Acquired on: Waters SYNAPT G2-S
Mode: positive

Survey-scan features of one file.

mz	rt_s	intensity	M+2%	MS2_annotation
549.265	396	4.0e3	-
326.232	396	3.8e3	-
201.055	396	3.7e3	-
411.199	396	3.5e3	-
203.180	396	3.0e3	-
437.214	396	2.8e3	-
133.065	396	2.7e3	-
339.178	396	2.2e3	-
204.087	401	1.5e5	-
138.055	401	1.1e5	-
295.151	401	6.3e4	-
168.066	401	2.8e4	-
126.055	401	2.2e4	-
430.294	401	9.3e3	-
299.200	401	8.9e3	-
318.170	401	8.6e3	-
444.272	401	8.4e3	-
373.198	401	7.8e3	-
535.250	401	6.2e3	-
309.166	401	5.6e3	-
353.193	401	5.1e3	-
316.158	401	5.1e3	-
149.133	401	3.2e3	-
335.183	401	3.0e3	-
219.138	401	2.5e3	-
221.154	401	2.3e3	-
358.259	405	7.4e5	-
151.076	405	4.9e4	-
355.263	405	4.0e4	-
247.133	405	1.5e4	-
279.157	405	1.4e4	-
589.297	405	1.3e4	-
321.167	405	8.3e3	-
161.133	405	7.4e3	-
451.194	405	4.3e3	-
203.106	405	3.1e3	-
649.354	405	2.9e3	-
379.244	405	2.4e3	-
591.312	410	6.0e4	-
281.172	410	5.8e4	-
296.125	410	2.5e4	-
261.110	410	2.4e4	-
358.282	410	1.1e4	-
325.198	410	7.2e3	-
607.309	410	6.8e3	-
354.134	410	6.6e3	-
593.322	410	4.6e3	-
235.131	410	4.5e3	-
351.214	410	4.4e3	-
303.156	410	4.2e3	-
339.268	410	3.4e3	-
347.183	410	2.9e3	-
249.185	410	2.8e3	-
425.212	410	2.5e3	-
393.224	410	2.5e3	-
413.303	410	2.4e3	-
419.239	410	2.4e3	-
375.177	410	2.1e3	-
351.177	410	2.1e3	-
328.248	414	6.6e4	-
405.262	414	3.8e4	-
300.159	414	1.5e4	-
415.193	414	1.4e4	-
319.188	414	8.8e3	-
353.229	414	6.3e3	-
349.234	414	3.6e3	-
375.213	414	2.9e3	-
203.070	417	4.3e4	-
312.156	417	2.0e4	-
651.369	417	1.7e4	-
340.248	417	1.7e4	-
255.210	417	9.3e3	-
317.135	417	8.8e3	-
441.208	417	8.6e3	-
293.210	417	4.6e3	-
209.117	417	4.5e3	-
291.122	417	3.8e3	-
329.175	417	3.5e3	-
334.171	417	2.6e3	-
175.076	417	2.1e3	-
353.247	422	2.1e4	-
429.259	422	1.5e4	-
371.257	422	8.3e3	-
384.274	422	6.3e3	-
378.261	422	4.6e3	-
431.241	422	4.4e3	-
163.148	422	3.8e3	-
309.203	422	3.0e3	-
207.101	422	2.5e3	-
555.308	426	4.3e4	-
377.229	426	1.3e4	-
414.299	426	1.2e4	-	C26H40NO3+
325.161	426	5.7e3	-
382.258	426	3.6e3	-
405.150	426	3.5e3	-
187.148	426	2.5e3	-
177.164	426	2.2e3	-
432.310	426	2.1e3	-
470.287	430	8.9e4	-
250.178	430	1.4e4	-
